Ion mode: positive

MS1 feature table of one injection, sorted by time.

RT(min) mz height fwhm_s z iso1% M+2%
65.74 695.6 2.1e5 91 - - -
65.74 595.1 2.0e5 14 - - -
65.74 793.5 1.9e5 43 - - -
65.74 569.4 1.9e5 22 - - -
65.74 845.7 1.9e5 27 - - -
65.79 827.0 3.6e5 24 - - -
65.79 592.2 3.3e5 19 - - -
65.79 778.9 3.2e5 14 - - -
65.79 698.8 3.0e5 29 - - -
65.79 670.5 3.0e5 39 - - -
65.79 633.6 2.7e5 29 - - -
65.79 672.6 2.2e5 14 - - -
65.79 525.6 2.1e5 11 - - -
65.79 665.6 2.0e5 38 - - -
65.84 563.2 4.1e5 53 - - -
65.84 613.5 3.5e5 26 - - -
65.84 807.7 3.0e5 58 - - -
65.84 576.5 3.0e5 21 - - -
65.84 647.8 3.0e5 40 - - -
65.84 634.3 3.0e5 27 - - -
65.84 639.2 2.5e5 103 - - -
65.84 668.4 2.3e5 39 - - -
65.84 516.5 2.2e5 16 - - -
65.84 798.8 2.2e5 49 - - -
65.84 1132.8 2.1e5 42 1 46 -
65.84 675.5 2.0e5 63 - - -
65.84 803.7 1.9e5 14 - - -
65.84 688.4 1.9e5 22 - - -
65.88 620.5 3.9e5 24 - - -
65.88 596.0 3.8e5 37 - - -
65.88 666.1 3.1e5 32 - - -
65.88 637.2 3.1e5 34 - - -
65.88 809.2 3.0e5 45 - - -
65.88 597.9 2.6e5 27 - - -
65.88 611.1 2.6e5 69 - - -
65.88 612.1 2.3e5 50 - - -
65.88 770.4 2.3e5 21 - - -
65.88 844.7 2.2e5 47 - - -
65.88 658.4 2.1e5 32 - - -
65.88 846.8 2.1e5 35 - - -
65.88 584.1 2.1e5 27 - - -
65.88 701.4 2.1e5 18 - - -
65.88 796.5 2.0e5 38 - - -
65.88 538.4 2.0e5 34 - - -
65.88 714.4 2.0e5 35 - - -
65.88 492.2 2.0e5 27 - - -
65.92 453.9 3.9e5 56 - - -
65.92 779.3 3.6e5 39 - - -
65.92 758.9 3.5e5 24 - - -
65.92 605.4 3.1e5 24 - - -
65.92 740.2 3.0e5 37 - - -
65.92 740.8 3.0e5 35 - - -
65.92 586.9 2.9e5 21 - - -
65.92 609.9 2.8e5 58 - - -
65.92 710.2 2.8e5 46 - - -
65.92 712.5 2.7e5 13 - - -
65.92 773.5 2.6e5 61 - - -
65.92 632.9 2.5e5 18 - - -
65.92 653.4 2.4e5 61 - - -
65.92 611.5 2.2e5 35 - - -
65.92 842.2 2.2e5 51 - - -
65.92 799.7 2.1e5 78 1 72 -
65.92 494.7 1.9e5 54 - - -
65.92 833.3 1.9e5 28 - - -
65.96 745.7 3.5e5 50 - - -
65.96 578.0 2.9e5 42 - - -
65.96 608.6 2.8e5 11 - - -
65.96 773.0 2.7e5 37 - - -
65.96 589.4 2.7e5 32 - - -
65.96 632.0 2.1e5 23 - - -
65.96 643.0 2.1e5 37 - - -
65.96 684.6 2.0e5 60 - - -
65.96 804.3 1.9e5 26 - - -
65.96 588.8 1.9e5 54 - - -
65.96 880.1 1.9e5 32 - - -
65.96 775.8 1.9e5 29 1 74 -
65.96 572.4 1.9e5 35 - - -
65.96 564.4 1.9e5 48 - - -
66.01 636.3 4.0e5 21 - - -
66.01 808.2 3.7e5 53 - - -
66.01 851.7 3.4e5 21 1 51 -
66.01 737.4 3.0e5 42 - - -
66.01 594.6 2.9e5 26 - - -
66.01 562.6 2.6e5 18 - - -
66.01 627.9 2.6e5 54 - - -
66.01 811.5 2.5e5 37 - - -
66.01 587.9 2.1e5 42 - - -
66.01 579.1 2.1e5 32 - - -
66.01 820.7 2.0e5 40 - - -
66.01 783.1 2.0e5 27 - - -
66.01 450.9 2.0e5 50 - - -
66.01 655.7 2.0e5 35 - - -
66.01 373.0 1.9e5 8 - - -
66.01 708.7 1.9e5 24 - - -
66.01 839.6 1.9e5 13 - - -
66.01 646.4 1.8e5 70 - - -
66.05 782.5 3.9e5 26 - - -
66.05 612.4 2.5e5 74 - - -
66.05 667.9 2.4e5 34 - - -
66.05 657.3 2.3e5 18 - - -
